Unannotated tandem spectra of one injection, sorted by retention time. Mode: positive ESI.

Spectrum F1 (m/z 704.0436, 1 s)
LARGE [over 20%] | 644.0098
MEDIUM [5 to 20%] | 685.9727 / 645.0110 / 622.0309 / 602.0261

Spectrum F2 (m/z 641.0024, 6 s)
LARGE [over 20%] | 602.0244 / 306.9192

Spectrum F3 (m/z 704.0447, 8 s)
LARGE [over 20%] | 644.0094
MEDIUM [5 to 20%] | 645.0193 / 602.0203 / 304.2621
SMALL [up to 5%] | 685.9814 / 622.0195

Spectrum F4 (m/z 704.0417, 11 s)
LARGE [over 20%] | 644.0078
MEDIUM [5 to 20%] | 645.0079 / 602.0314
SMALL [up to 5%] | 582.0347

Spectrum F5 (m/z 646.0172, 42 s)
LARGE [over 20%] | 644.0080
MEDIUM [5 to 20%] | 643.2344
SMALL [up to 5%] | 644.2463

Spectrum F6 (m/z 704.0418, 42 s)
LARGE [over 20%] | 644.0082 / 602.0259
MEDIUM [5 to 20%] | 645.0104 / 603.0281

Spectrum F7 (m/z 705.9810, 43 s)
LARGE [over 20%] | 705.9825 / 644.0115 / 602.0251
MEDIUM [5 to 20%] | 685.9954 / 645.0126 / 622.0145 / 603.0136

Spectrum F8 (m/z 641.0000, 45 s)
LARGE [over 20%] | 602.0230 / 582.0139 / 423.1490

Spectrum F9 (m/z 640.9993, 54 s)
LARGE [over 20%] | 602.0166
MEDIUM [5 to 20%] | 288.9268

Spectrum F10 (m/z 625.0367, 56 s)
LARGE [over 20%] | 622.0289
MEDIUM [5 to 20%] | 623.0312 / 540.0067
SMALL [up to 5%] | 558.0179 / 541.0092 / 477.9896 / 475.9933 / 455.9879 / 415.9721 / 413.9772 / 393.9705 / 331.9550

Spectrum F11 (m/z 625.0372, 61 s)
LARGE [over 20%] | 622.0284
MEDIUM [5 to 20%] | 623.0319 / 540.0063
SMALL [up to 5%] | 558.0171 / 541.0096 / 477.9896 / 475.9935 / 455.9879 / 415.9740 / 413.9771 / 393.9711 / 351.9604 / 331.9550

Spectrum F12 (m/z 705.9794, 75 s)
LARGE [over 20%] | 705.9805 / 644.0089
MEDIUM [5 to 20%] | 645.0085 / 602.0201
SMALL [up to 5%] | 685.9725 / 622.0267

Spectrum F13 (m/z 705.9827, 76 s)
LARGE [over 20%] | 705.9830 / 644.0098
MEDIUM [5 to 20%] | 645.0073 / 622.0319 / 603.0172 / 602.0268 / 582.0139

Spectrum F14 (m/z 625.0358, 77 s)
LARGE [over 20%] | 622.0288
MEDIUM [5 to 20%] | 623.0320 / 540.0060
SMALL [up to 5%] | 558.0168 / 541.0091 / 477.9900 / 475.9946 / 455.9874 / 415.9725 / 413.9778 / 393.9710 / 331.9541

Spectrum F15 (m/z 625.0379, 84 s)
LARGE [over 20%] | 622.0287
MEDIUM [5 to 20%] | 623.0314 / 540.0055
SMALL [up to 5%] | 558.0171 / 541.0076 / 477.9893 / 475.9951 / 455.9868 / 415.9728 / 413.9781 / 393.9712 / 331.9552

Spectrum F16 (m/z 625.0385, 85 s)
LARGE [over 20%] | 622.0288
MEDIUM [5 to 20%] | 623.0311 / 540.0064
SMALL [up to 5%] | 558.0167 / 541.0091 / 477.9895 / 475.9938 / 455.9878 / 415.9738 / 413.9755 / 393.9715 / 331.9536

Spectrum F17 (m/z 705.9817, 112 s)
LARGE [over 20%] | 705.9809 / 644.0084 / 602.0274
MEDIUM [5 to 20%] | 645.0159 / 622.0266
SMALL [up to 5%] | 646.0075 / 191.0296

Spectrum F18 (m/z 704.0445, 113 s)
LARGE [over 20%] | 644.0109
MEDIUM [5 to 20%] | 645.0105 / 602.0229
SMALL [up to 5%] | 685.9742 / 646.0181 / 80.9492

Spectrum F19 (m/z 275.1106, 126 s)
LARGE [over 20%] | 275.1103 / 217.1041

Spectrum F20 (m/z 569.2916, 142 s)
LARGE [over 20%] | 371.2166 / 323.1974 / 164.1080
MEDIUM [5 to 20%] | 533.2733 / 389.2233 / 372.2270 / 353.2083 / 335.1979 / 324.2018 / 277.1909 / 245.1856 / 230.1396 / 230.1132 / 210.1118 / 196.1329 / 186.1104
SMALL [up to 5%] | 354.2133 / 212.1281 / 209.1661 / 150.1301 / 91.0397 / 86.0960

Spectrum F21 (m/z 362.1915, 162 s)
LARGE [over 20%] | 362.1891
MEDIUM [5 to 20%] | 359.6862 / 341.2428 / 202.1014 / 193.0462 / 184.0390 / 177.1136 / 175.0735 / 151.0372 / 145.0508 / 107.0469 / 89.0595 / 84.0804 / 81.0715

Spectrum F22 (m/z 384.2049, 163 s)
LARGE [over 20%] | 384.2048
MEDIUM [5 to 20%] | 233.0698 / 202.1043 / 133.0859 / 89.0620
SMALL [up to 5%] | 381.6967 / 295.1922 / 243.0570 / 204.1074 / 143.0936 / 124.0772 / 110.0971

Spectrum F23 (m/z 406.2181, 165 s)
LARGE [over 20%] | 406.2157
MEDIUM [5 to 20%] | 403.2126 / 337.1511 / 297.1109 / 277.0969 / 206.1170 / 202.1069 / 166.0865 / 153.0598 / 151.0387 / 149.0606 / 148.0480 / 133.0873 / 119.0507 / 116.0760 / 102.0664 / 89.0611

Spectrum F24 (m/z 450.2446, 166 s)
LARGE [over 20%] | 450.2439
MEDIUM [5 to 20%] | 353.1917 / 151.0382 / 133.0854
SMALL [up to 5%] | 447.2335 / 354.1909 / 276.1662 / 233.0753 / 197.1299 / 162.0908 / 149.0116 / 147.0460 / 124.0817 / 114.0933

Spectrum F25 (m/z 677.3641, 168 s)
LARGE [over 20%] | 677.3621
MEDIUM [5 to 20%] | 674.3452 / 457.1776 / 183.1488 / 151.0410 / 133.0872 / 87.0438
SMALL [up to 5%] | 674.8525 / 558.2973 / 499.2634 / 465.2326 / 433.1990 / 365.1316 / 331.1686 / 325.1246 / 261.1289 / 204.0970 / 159.1119 / 139.0750 / 136.0757 / 129.1030 / 72.0811

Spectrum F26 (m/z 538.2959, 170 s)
LARGE [over 20%] | 538.2975
MEDIUM [5 to 20%] | 517.9431 / 233.0727 / 137.0613 / 133.0872 / 102.0709 / 89.0595
SMALL [up to 5%] | 536.2796 / 535.2911 / 523.2679 / 481.2776 / 436.2088 / 362.1090 / 325.1160 / 183.1523 / 161.0568 / 151.0386

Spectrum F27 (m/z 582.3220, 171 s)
LARGE [over 20%] | 582.3229
MEDIUM [5 to 20%] | 579.3060 / 558.0194 / 491.2521 / 383.1430 / 343.1606 / 221.1180 / 207.0550 / 151.0387 / 133.0842 / 89.0614
SMALL [up to 5%] | 579.2216 / 412.1693 / 380.7015 / 365.1477 / 326.1157 / 253.0810 / 204.0733 / 149.0126 / 147.0431 / 123.1172 / 86.0964

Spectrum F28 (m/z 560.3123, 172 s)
LARGE [over 20%] | 560.3073
MEDIUM [5 to 20%] | 558.3107 / 437.2391 / 343.1605 / 151.0381 / 147.0446 / 140.0725 / 133.0872 / 89.0581

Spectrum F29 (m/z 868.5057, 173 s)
LARGE [over 20%] | 868.5059
SMALL [up to 5%] | 866.4941 / 575.3123 / 520.1713 / 478.2575 / 451.2513 / 440.1788 / 338.1766 / 326.1678 / 312.1573 / 274.0925 / 250.1572 / 222.1618 / 204.0873 / 185.0915 / 183.1490 / 169.1327 / 144.0679 / 126.0564 / 86.0965 / 72.0799 / 70.0647

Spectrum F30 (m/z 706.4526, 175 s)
LARGE [over 20%] | 706.4553 / 333.0621
MEDIUM [5 to 20%] | 659.1050 / 644.0188 / 355.0494 / 335.0619 / 334.0707 / 311.0790 / 151.0401
SMALL [up to 5%] | 665.0312 / 645.0244 / 622.0182 / 580.2745 / 395.1071 / 365.1473 / 343.1647 / 325.1031 / 311.1415 / 183.1490
